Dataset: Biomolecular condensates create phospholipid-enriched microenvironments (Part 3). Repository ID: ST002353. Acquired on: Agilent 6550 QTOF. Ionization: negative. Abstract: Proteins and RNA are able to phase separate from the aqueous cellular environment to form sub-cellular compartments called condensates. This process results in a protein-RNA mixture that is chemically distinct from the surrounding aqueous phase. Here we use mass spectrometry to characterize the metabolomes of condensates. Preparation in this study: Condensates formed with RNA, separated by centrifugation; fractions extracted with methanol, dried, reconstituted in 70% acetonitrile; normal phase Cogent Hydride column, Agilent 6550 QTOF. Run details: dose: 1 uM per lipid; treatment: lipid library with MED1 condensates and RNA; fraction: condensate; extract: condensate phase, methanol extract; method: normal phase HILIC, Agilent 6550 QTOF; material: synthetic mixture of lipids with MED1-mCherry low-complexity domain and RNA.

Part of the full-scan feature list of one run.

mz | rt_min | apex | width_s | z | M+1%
801.984 | 1.33 | 1.0e6 | 6 | 1 | 19
919.331 | 1.33 | 8.9e5 | 9 | 1 | 58
702.262 | 1.33 | 9.0e4 | 9 | 1 | 30
818.487 | 1.33 | 7.8e4 | 9 | 1 | 54
701.251 | 1.33 | 7.3e4 | 7 | - | -
630.206 | 1.33 | 6.8e4 | 8 | 1 | 28
774.965 | 1.35 | 2.8e5 | 9 | 1 | 19
674.232 | 1.35 | 7.0e4 | 10 | 1 | 30
473.298 | 1.35 | 6.9e4 | 7 | 1 | 35
698.287 | 1.35 | 5.5e4 | 7 | - | -
564.343 | 1.37 | 8.0e4 | 6 | 1 | 39
671.266 | 1.37 | 7.9e4 | 7 | 1 | 39
479.223 | 1.37 | 7.7e4 | 5 | 1 | 38
495.303 | 1.37 | 5.7e4 | 7 | 1 | 37
233.155 | 1.38 | 1.1e5 | 12 | 1 | 18
613.460 | 1.40 | 1.2e5 | 4 | - | -
337.142 | 1.40 | 6.4e4 | 4 | - | -
239.129 | 1.40 | 5.9e4 | 10 | - | -
334.000 | 1.40 | 5.1e4 | 8 | - | -
615.461 | 1.40 | 5.0e4 | 4 | - | -
341.986 | 1.42 | 2.9e5 | 7 | - | -
563.503 | 1.42 | 1.5e5 | 4 | - | -
519.252 | 1.42 | 1.4e5 | 7 | 1 | 31
453.235 | 1.42 | 7.6e4 | 6 | - | -
391.979 | 1.42 | 7.3e4 | 7 | - | -
624.484 | 1.42 | 6.2e4 | 4 | - | -
597.464 | 1.42 | 5.4e4 | 5 | - | -
283.265 | 1.43 | 1.2e6 | 4 | 1 | 19
393.278 | 1.43 | 1.0e6 | 8 | 1 | 22
281.249 | 1.43 | 5.8e5 | 4 | 1 | 21
319.240 | 1.43 | 4.2e5 | 4 | 1 | 20
561.489 | 1.43 | 3.7e5 | 5 | 1 | 36
317.225 | 1.43 | 2.7e5 | 4 | 1 | 20
390.240 | 1.43 | 2.1e5 | 7 | 1 | 24
426.216 | 1.43 | 1.6e5 | 8 | 1 | 25
369.981 | 1.43 | 7.6e4 | 7 | - | -
373.988 | 1.43 | 6.4e4 | 8 | - | -
559.472 | 1.43 | 5.8e4 | 4 | - | -
352.010 | 1.43 | 5.2e4 | 9 | - | -
410.222 | 1.45 | 6.1e6 | 8 | 1 | 21
255.234 | 1.45 | 1.9e6 | 4 | 1 | 15
437.241 | 1.45 | 1.2e6 | 8 | 1 | 23
61.988 | 1.45 | 1.0e6 | 33 | - | -
279.233 | 1.45 | 1.0e5 | 4 | - | -
315.210 | 1.45 | 5.1e4 | 4 | - | -
227.203 | 1.47 | 1.1e6 | 4 | 1 | 15
242.177 | 1.47 | 1.6e5 | 7 | 1 | 15
372.304 | 1.47 | 1.4e5 | 8 | 1 | 25
165.980 | 1.47 | 9.6e4 | 9 | - | -
365.246 | 1.47 | 8.9e4 | 8 | 1 | 22
341.162 | 1.47 | 7.0e4 | 5 | - | -
278.153 | 1.47 | 5.3e4 | 7 | - | -
263.177 | 1.47 | 5.3e4 | 4 | - | -
481.344 | 1.47 | 5.1e4 | 5 | - | -
303.990 | 1.47 | 4.7e4 | 9 | - | -
333.220 | 1.48 | 2.9e5 | 5 | 1 | 22
335.231 | 1.48 | 1.8e5 | 3 | 1 | 22
297.244 | 1.48 | 1.5e5 | 4 | 1 | 18
323.995 | 1.48 | 8.8e4 | 9 | - | -
299.259 | 1.48 | 8.3e4 | 4 | - | -
305.189 | 1.48 | 5.4e4 | 4 | - | -
271.228 | 1.48 | 4.8e4 | 4 | - | -
121.030 | 1.50 | 2.6e6 | 6 | 1 | 7
293.177 | 1.50 | 3.6e5 | 4 | 1 | 16
421.155 | 1.50 | 3.1e5 | 6 | 1 | 22
329.153 | 1.50 | 1.3e5 | 4 | - | -
345.149 | 1.50 | 1.2e5 | 5 | - | -
449.174 | 1.50 | 6.3e4 | 7 | 1 | 33
331.150 | 1.50 | 5.2e4 | 4 | - | -
371.163 | 1.50 | 5.1e4 | 4 | - | -
309.171 | 1.52 | 2.8e5 | 5 | 1 | 18
282.882 | 1.52 | 2.6e5 | 6 | 1 | 8
313.065 | 1.52 | 1.6e5 | 18 | 1 | 14
269.140 | 1.52 | 1.5e5 | 5 | 1 | 17
129.024 | 1.52 | 8.4e4 | 8 | - | -
353.200 | 1.52 | 8.2e4 | 6 | - | -
388.298 | 1.52 | 7.9e4 | 6 | - | -
250.910 | 1.53 | 3.5e5 | 5 | - | -
605.156 | 1.53 | 2.1e5 | 15 | 1 | 24
252.907 | 1.53 | 1.8e5 | 5 | - | -
404.292 | 1.53 | 9.4e4 | 8 | 1 | 29
434.879 | 1.53 | 8.6e4 | 6 | - | -
253.145 | 1.53 | 8.5e4 | 5 | - | -
402.277 | 1.53 | 6.2e4 | 7 | 1 | 27
436.875 | 1.53 | 5.8e4 | 7 | - | -
289.122 | 1.53 | 5.4e4 | 5 | - | -
388.190 | 1.55 | 2.5e5 | 4 | 1 | 23
352.213 | 1.55 | 2.1e5 | 4 | - | -
420.288 | 1.55 | 7.8e4 | 9 | 1 | 35
406.305 | 1.55 | 6.4e4 | 5 | 1 | 32
270.208 | 1.55 | 4.6e4 | 4 | - | -
402.907 | 1.56 | 3.0e5 | 6 | 1 | 12
218.940 | 1.58 | 7.0e5 | 5 | 1 | 7
183.067 | 1.58 | 1.8e5 | 7 | 1 | 9
213.077 | 1.58 | 4.7e4 | 5 | - | -
289.169 | 1.58 | 4.6e4 | 7 | - | -
370.935 | 1.60 | 2.9e5 | 6 | 1 | 13
384.950 | 1.60 | 6.2e4 | 7 | - | -
424.982 | 1.61 | 7.9e4 | 6 | - | -
426.981 | 1.61 | 4.8e4 | 6 | - | -
186.967 | 1.63 | 2.8e6 | 6 | 1 | 5
34.968 | 1.63 | 7.6e5 | 18 | - | -
59.014 | 1.63 | 4.1e5 | 5 | - | -
36.965 | 1.63 | 3.3e5 | 18 | - | -
211.012 | 1.63 | 2.7e5 | 5 | - | -
241.108 | 1.63 | 1.2e5 | 6 | - | -
190.960 | 1.63 | 8.5e4 | 6 | - | -
381.010 | 1.63 | 7.3e4 | 6 | - | -
338.963 | 1.67 | 1.1e6 | 4 | 1 | 11
214.989 | 1.67 | 6.5e5 | 4 | - | -
216.986 | 1.67 | 2.1e5 | 4 | - | -
352.978 | 1.67 | 9.2e4 | 4 | - | -
342.957 | 1.67 | 7.4e4 | 4 | - | -
365.982 | 1.67 | 6.1e4 | 8 | - | -
354.976 | 1.68 | 5.1e4 | 4 | - | -
773.535 | 1.70 | 1.1e6 | 3 | 1 | 44
747.519 | 1.70 | 8.8e5 | 4 | 1 | 43
745.504 | 1.70 | 7.5e5 | 3 | 1 | 46
719.488 | 1.70 | 6.5e5 | 3 | 1 | 44
721.502 | 1.70 | 5.0e5 | 5 | 1 | 37
170.083 | 1.70 | 1.8e5 | 5 | - | -
733.502 | 1.70 | 1.3e5 | 4 | - | -
759.518 | 1.70 | 1.3e5 | 3 | - | -
1037.593 | 1.70 | 1.1e5 | 4 | - | -
691.401 | 1.70 | 9.9e4 | 61 | - | -
306.991 | 1.70 | 5.8e4 | 4 | - | -
1065.625 | 1.71 | 1.6e5 | 5 | 1 | 59
1039.608 | 1.71 | 1.5e5 | 5 | 1 | 53
1011.577 | 1.71 | 1.0e5 | 4 | 1 | 54
1013.592 | 1.71 | 9.9e4 | 6 | - | -
391.226 | 1.71 | 7.9e4 | 4 | - | -
292.087 | 1.73 | 3.9e6 | 24 | 1 | 17
247.093 | 1.73 | 8.9e4 | 28 | - | -
305.099 | 1.76 | 9.9e4 | 41 | - | -
215.066 | 1.78 | 4.5e4 | 62 | - | -
290.099 | 1.80 | 5.5e4 | 36 | - | -
289.268 | 1.80 | 4.8e4 | 11 | - | -
571.165 | 1.81 | 1.9e5 | 6 | 1 | 32
863.255 | 1.81 | 7.6e4 | 6 | - | -
198.955 | 1.85 | 5.6e4 | 13 | - | -
330.919 | 1.86 | 2.0e5 | 9 | 1 | 26
258.921 | 1.86 | 1.2e5 | 11 | - | -
312.909 | 1.88 | 1.9e5 | 10 | 1 | 26
286.912 | 1.88 | 8.5e4 | 21 | - | -
288.909 | 1.88 | 5.1e4 | 8 | - | -
232.925 | 1.88 | 5.0e4 | 20 | - | -
165.020 | 1.90 | 1.2e5 | 14 | - | -
336.899 | 1.90 | 8.1e4 | 9 | - | -
212.930 | 1.90 | 4.8e4 | 21 | - | -
208.935 | 1.91 | 1.6e6 | 19 | - | -
210.932 | 1.91 | 6.2e5 | 20 | - | -
209.935 | 1.91 | 1.7e5 | 19 | - | -
172.958 | 1.91 | 8.7e4 | 19 | - | -
211.932 | 1.93 | 6.5e4 | 19 | - | -
351.049 | 1.95 | 5.6e4 | 20 | - | -
326.031 | 1.96 | 3.4e5 | 21 | 1 | 20
154.966 | 1.96 | 2.7e5 | 15 | - | -
138.020 | 1.96 | 1.1e5 | 21 | - | -
130.957 | 1.96 | 7.5e4 | 20 | - | -
417.071 | 1.98 | 5.4e4 | 29 | - | -
282.040 | 1.98 | 4.8e4 | 29 | - | -
182.022 | 2.00 | 4.6e4 | 13 | - | -
345.149 | 2.01 | 4.6e4 | 56 | - | -
255.021 | 2.03 | 7.7e4 | 23 | - | -
288.014 | 2.03 | 6.3e4 | 20 | - | -
431.220 | 2.03 | 4.5e4 | 55 | - | -
242.176 | 2.10 | 2.0e5 | 39 | - | -
278.153 | 2.10 | 7.2e4 | 39 | - | -
233.155 | 2.10 | 7.1e4 | 32 | - | -
168.982 | 2.10 | 5.9e4 | 24 | - | -
344.163 | 2.10 | 5.1e4 | 76 | - | -
279.039 | 2.14 | 7.5e4 | 17 | - | -
352.212 | 2.23 | 5.7e4 | 44 | - | -
388.189 | 2.26 | 6.6e4 | 42 | 1 | 26
94.925 | 2.36 | 1.1e5 | 56 | - | -
92.928 | 2.39 | 1.6e5 | 56 | - | -
80.964 | 2.41 | 1.1e5 | 24 | - | -
212.032 | 2.41 | 1.1e5 | 14 | - | -
110.975 | 2.41 | 6.1e4 | 24 | - | -
214.045 | 2.43 | 5.9e4 | 16 | - | -
210.991 | 2.46 | 6.4e4 | 17 | - | -
248.128 | 2.46 | 4.6e4 | 6 | - | -
571.165 | 2.49 | 1.9e5 | 14 | 1 | 33
196.028 | 2.49 | 8.4e4 | 14 | - | -
154.018 | 2.49 | 5.1e4 | 18 | - | -
447.133 | 2.51 | 1.8e5 | 14 | 1 | 22
152.002 | 2.51 | 8.1e4 | 14 | - | -
210.043 | 2.51 | 7.3e4 | 11 | - | -
719.486 | 2.54 | 2.6e5 | 14 | - | -
127.016 | 2.54 | 8.1e4 | 22 | - | -
276.136 | 2.54 | 6.6e4 | 5 | - | -
277.191 | 2.54 | 5.2e4 | 4 | - | -
311.152 | 2.56 | 1.7e5 | 5 | 1 | 18
335.047 | 2.61 | 1.6e5 | 14 | - | -
773.535 | 2.62 | 7.6e5 | 14 | 1 | 45
747.518 | 2.62 | 6.8e5 | 15 | 1 | 45
497.167 | 2.62 | 6.5e5 | 18 | 1 | 28
721.502 | 2.62 | 4.9e5 | 14 | 1 | 41
571.288 | 2.62 | 4.5e5 | 13 | 1 | 29
483.150 | 2.62 | 1.3e5 | 18 | 1 | 26
519.148 | 2.62 | 1.2e5 | 14 | 1 | 30
720.489 | 2.62 | 1.1e5 | 15 | - | -
809.521 | 2.62 | 1.0e5 | 14 | 1 | 46
733.502 | 2.62 | 9.4e4 | 15 | 1 | 52
759.517 | 2.62 | 7.5e4 | 14 | 1 | 45
511.182 | 2.62 | 5.9e4 | 18 | - | -
343.995 | 2.64 | 6.0e5 | 73 | 1 | 14
745.502 | 2.64 | 2.6e5 | 15 | 1 | 45
184.007 | 2.64 | 6.4e4 | 13 | - | -
192.051 | 2.66 | 4.7e5 | 11 | 1 | 8
182.979 | 2.66 | 1.2e5 | 14 | - | -
91.039 | 2.66 | 6.4e4 | 13 | - | -
166.984 | 2.67 | 3.4e5 | 14 | - | -
184.995 | 2.67 | 6.8e4 | 8 | - | -
284.026 | 2.67 | 5.9e4 | 7 | - | -
173.056 | 2.67 | 5.9e4 | 10 | - | -
199.011 | 2.67 | 5.6e4 | 8 | - | -
436.023 | 2.67 | 4.7e4 | 10 | - | -
188.982 | 2.69 | 1.5e5 | 9 | - | -
1011.577 | 2.69 | 7.5e4 | 6 | 1 | 51
1037.592 | 2.69 | 6.8e4 | 6 | 1 | 58
94.981 | 2.69 | 5.8e4 | 15 | - | -
739.224 | 2.69 | 4.6e4 | 4 | - | -
264.952 | 2.71 | 8.5e5 | 8 | 1 | 7
1065.624 | 2.71 | 2.0e5 | 7 | 1 | 56
1039.608 | 2.71 | 1.9e5 | 7 | 1 | 57
400.954 | 2.71 | 1.6e5 | 5 | - | -
1013.592 | 2.71 | 1.4e5 | 7 | 1 | 51
138.986 | 2.71 | 1.1e5 | 7 | - | -
220.988 | 2.71 | 8.8e4 | 6 | - | -
863.379 | 2.71 | 7.1e4 | 4 | - | -
238.980 | 2.71 | 5.1e4 | 6 | - | -
248.081 | 2.72 | 4.3e5 | 9 | 2 | 28
789.258 | 2.72 | 1.9e5 | 6 | 1 | 39
241.073 | 2.72 | 8.6e4 | 8 | - | -
138.020 | 2.72 | 7.1e4 | 23 | - | -
119.035 | 2.72 | 5.6e4 | 13 | - | -
255.088 | 2.72 | 4.6e4 | 10 | - | -
89.024 | 2.74 | 8.0e4 | 13 | - | -
103.004 | 2.74 | 5.4e4 | 14 | - | -
326.031 | 2.77 | 2.9e5 | 61 | - | -
234.005 | 2.77 | 1.6e5 | 68 | - | -
130.956 | 2.79 | 5.9e4 | 33 | - | -
424.063 | 2.90 | 6.5e4 | 18 | - | -
213.008 | 2.92 | 2.1e5 | 18 | - | -
402.083 | 2.94 | 2.0e6 | 16 | 1 | 14
109.992 | 2.96 | 4.4e5 | 16 | - | -
80.965 | 2.96 | 6.0e4 | 17 | - | -
391.009 | 3.04 | 4.0e5 | 320 | 1 | 22
346.995 | 3.05 | 9.6e4 | 10 | - | -
639.084 | 3.05 | 8.4e4 | 10 | - | -
68.996 | 3.07 | 6.4e4 | 417 | - | -
105.019 | 3.12 | 7.8e4 | 16 | - | -
162.983 | 3.19 | 4.8e4 | 397 | - | -
182.997 | 3.32 | 6.8e4 | 11 | - | -
194.991 | 3.38 | 4.7e4 | 64 | - | -
315.041 | 3.47 | 1.8e5 | 196 | - | -
232.980 | 3.62 | 8.1e4 | 14 | - | -
94.991 | 3.63 | 4.2e5 | 14 | - | -
102.020 | 3.75 | 6.4e4 | 12 | - | -
61.988 | 3.77 | 4.7e4 | 238 | - | -
125.002 | 3.78 | 1.5e6 | 13 | 1 | 3
152.987 | 3.93 | 3.0e5 | 38 | - | -
112.938 | 4.06 | 8.7e5 | 24 | - | -
405.028 | 4.06 | 1.7e5 | 26 | - | -
112.986 | 4.08 | 3.0e5 | 422 | - | -
114.934 | 4.10 | 8.1e4 | 30 | - | -
294.091 | 4.26 | 6.3e4 | 325 | - | -
273.073 | 4.33 | 7.3e4 | 325 | - | -
195.051 | 4.44 | 6.1e4 | 10 | - | -
293.089 | 4.54 | 6.6e5 | 326 | - | -
292.156 | 4.54 | 2.4e5 | 20 | - | -
291.086 | 4.61 | 2.3e7 | 334 | - | -
116.929 | 4.61 | 1.2e5 | 142 | - | -
289.278 | 4.61 | 5.8e4 | 9 | - | -
292.087 | 4.69 | 4.1e6 | 325 | - | -
292.156 | 4.74 | 2.4e5 | 55 | - | -
145.039 | 4.82 | 9.9e5 | 170 | - | -
289.276 | 4.82 | 5.5e4 | 10 | - | -
123.044 | 4.86 | 1.7e5 | 177 | - | -
145.540 | 4.86 | 1.1e5 | 177 | - | -
289.279 | 5.35 | 4.8e4 | 11 | - | -
742.538 | 5.37 | 5.6e4 | 19 | 1 | 46
714.507 | 5.40 | 7.8e4 | 18 | 1 | 44
1006.597 | 5.40 | 5.1e4 | 22 | 1 | 55
716.521 | 5.45 | 5.2e4 | 18 | - | -
341.109 | 5.47 | 5.2e4 | 21 | - | -
688.491 | 5.49 | 9.7e4 | 19 | 1 | 42
980.581 | 5.49 | 6.3e4 | 21 | 1 | 52
152.987 | 5.55 | 3.8e5 | 21 | - | -
289.283 | 5.62 | 4.9e4 | 13 | - | -
112.938 | 5.70 | 3.9e5 | 74 | - | -
405.027 | 5.72 | 1.4e5 | 56 | - | -
289.276 | 5.73 | 4.8e4 | 6 | - | -
289.279 | 5.97 | 5.0e4 | 11 | - | -
138.983 | 6.10 | 6.4e4 | 88 | - | -
170.082 | 6.11 | 4.8e4 | 120 | - | -
289.279 | 6.25 | 4.8e4 | 13 | - | -
208.065 | 6.38 | 5.2e4 | 7 | - | -
144.995 | 6.41 | 6.1e4 | 192 | - | -
241.109 | 6.43 | 5.6e4 | 260 | - | -
289.273 | 6.63 | 5.0e4 | 12 | - | -
605.156 | 6.81 | 3.5e5 | 137 | 1 | 24
389.049 | 6.94 | 7.9e4 | 82 | - | -
289.286 | 6.97 | 4.9e4 | 13 | - | -
335.048 | 7.16 | 1.2e6 | 19 | 1 | 11
315.041 | 7.16 | 3.4e5 | 68 | 1 | 13
161.021 | 7.19 | 3.0e5 | 18 | - | -
292.155 | 7.49 | 1.8e5 | 33 | - | -
171.067 | 7.50 | 4.2e5 | 13 | 1 | 9
127.076 | 7.50 | 4.8e4 | 11 | - | -
919.227 | 7.62 | 7.9e4 | 45 | 1 | 37
187.063 | 7.65 | 6.4e4 | 14 | - | -
351.050 | 7.75 | 2.2e5 | 114 | - | -
369.060 | 7.75 | 1.9e5 | 107 | - | -
522.034 | 7.75 | 4.9e4 | 10 | - | -
386.033 | 7.79 | 6.2e4 | 10 | - | -
333.039 | 7.80 | 5.3e4 | 100 | - | -
192.088 | 7.87 | 7.6e4 | 9 | - | -
135.012 | 7.88 | 6.8e4 | 12 | - | -
216.985 | 7.90 | 4.0e5 | 12 | 1 | 7
117.020 | 7.97 | 1.4e5 | 9 | - | -
344.039 | 7.98 | 4.6e4 | 79 | - | -
389.005 | 8.02 | 4.7e5 | 15 | 1 | 13
373.010 | 8.02 | 8.8e4 | 34 | - | -
174.041 | 8.08 | 5.3e5 | 12 | 1 | 7
160.026 | 8.10 | 8.1e5 | 15 | - | -
171.067 | 8.10 | 5.4e5 | 31 | 1 | 9
313.065 | 8.10 | 2.0e5 | 74 | - | -
127.076 | 8.10 | 5.8e4 | 34 | - | -
116.035 | 8.10 | 5.7e4 | 15 | - | -
133.015 | 8.21 | 4.9e6 | 13 | 1 | 4
1033.988 | 8.21 | 4.1e5 | 98 | 1 | 21
115.004 | 8.21 | 1.9e5 | 13 | - | -
236.988 | 8.23 | 1.7e5 | 14 | 1 | 12
59.014 | 8.30 | 1.7e6 | 231 | - | -
155.002 | 8.30 | 2.5e5 | 181 | 1 | 8
379.252 | 8.30 | 4.9e4 | 96 | 1 | 26
351.220 | 8.30 | 4.5e4 | 96 | - | -
88.988 | 8.31 | 2.6e5 | 13 | - | -
310.902 | 8.31 | 1.5e5 | 49 | - | -
147.030 | 8.31 | 6.9e4 | 8 | - | -
288.950 | 8.31 | 6.7e4 | 12 | - | -
272.089 | 8.33 | 2.3e5 | 14 | - | -
176.057 | 8.33 | 1.0e5 | 10 | - | -
319.115 | 8.35 | 3.0e5 | 13 | 1 | 14
292.892 | 8.35 | 2.0e5 | 52 | - | -
252.015 | 8.35 | 4.7e4 | 84 | - | -
190.036 | 8.38 | 1.1e6 | 7 | 1 | 7
511.819 | 8.43 | 1.1e5 | 16 | 2 | 61
117.020 | 8.45 | 1.0e5 | 30 | - | -
288.003 | 8.45 | 4.6e4 | 12 | - | -
389.051 | 8.46 | 2.4e6 | 15 | 1 | 12
370.055 | 8.48 | 5.7e4 | 10 | - | -
467.027 | 8.48 | 4.8e4 | 15 | 1 | 27
792.576 | 8.50 | 2.8e5 | 13 | 1 | 47
830.522 | 8.51 | 1.1e5 | 12 | 1 | 45
417.071 | 8.51 | 4.9e4 | 97 | - | -
96.960 | 8.55 | 3.5e6 | 17 | - | -
194.927 | 8.55 | 2.4e5 | 11 | - | -
196.976 | 8.55 | 8.3e4 | 9 | - | -
174.938 | 8.56 | 2.5e6 | 16 | - | -
176.935 | 8.56 | 2.0e5 | 17 | - | -
98.957 | 8.56 | 1.4e5 | 17 | - | -
252.915 | 8.58 | 2.4e5 | 17 | - | -
194.906 | 8.58 | 1.2e5 | 78 | - | -
329.029 | 8.58 | 1.0e5 | 11 | 1 | 15
175.938 | 8.60 | 1.5e5 | 17 | - | -
292.946 | 8.60 | 1.2e5 | 62 | 1 | 18
270.925 | 8.60 | 7.8e4 | 15 | 1 | 10
231.062 | 8.60 | 4.9e4 | 13 | - | -
360.036 | 8.66 | 1.7e6 | 6 | 1 | 10
718.397 | 8.68 | 1.9e5 | 13 | 1 | 39
361.995 | 8.68 | 7.6e4 | 8 | 1 | 26
455.757 | 8.70 | 9.5e4 | 23 | 2 | 49
340.045 | 8.71 | 5.1e4 | 9 | 1 | 23
262.069 | 8.73 | 7.5e6 | 12 | 1 | 8
218.078 | 8.73 | 2.8e5 | 18 | 1 | 9
249.025 | 8.73 | 1.1e5 | 10 | 1 | 10
441.249 | 8.73 | 9.6e4 | 11 | 2 | 49
187.072 | 8.74 | 4.8e4 | 19 | - | -
751.968 | 8.76 | 5.6e4 | 10 | 2 | 96
255.233 | 8.79 | 2.5e5 | 140 | - | -
185.082 | 8.79 | 1.0e5 | 67 | - | -
680.451 | 8.81 | 2.7e6 | 14 | 1 | 36
233.155 | 8.81 | 3.1e5 | 74 | 1 | 18
283.264 | 8.81 | 2.4e5 | 262 | 1 | 21
223.134 | 8.83 | 4.8e5 | 49 | 1 | 14
239.129 | 8.83 | 1.1e5 | 18 | 1 | 16
227.202 | 8.83 | 8.2e4 | 106 | 1 | 18
1301.886 | 8.83 | 6.1e4 | 11 | 1 | 77
193.087 | 8.83 | 5.6e4 | 98 | 1 | 18
251.129 | 8.83 | 4.5e4 | 100 | 1 | 19
323.187 | 8.84 | 9.1e4 | 69 | 1 | 24
277.181 | 8.84 | 6.2e4 | 96 | 1 | 25
269.248 | 8.84 | 5.7e4 | 116 | - | -
132.031 | 8.86 | 4.9e5 | 14 | 1 | 7
293.176 | 8.86 | 1.7e5 | 44 | 1 | 19
241.144 | 8.86 | 1.3e5 | 99 | 1 | 15
99.009 | 8.86 | 5.3e4 | 106 | - | -
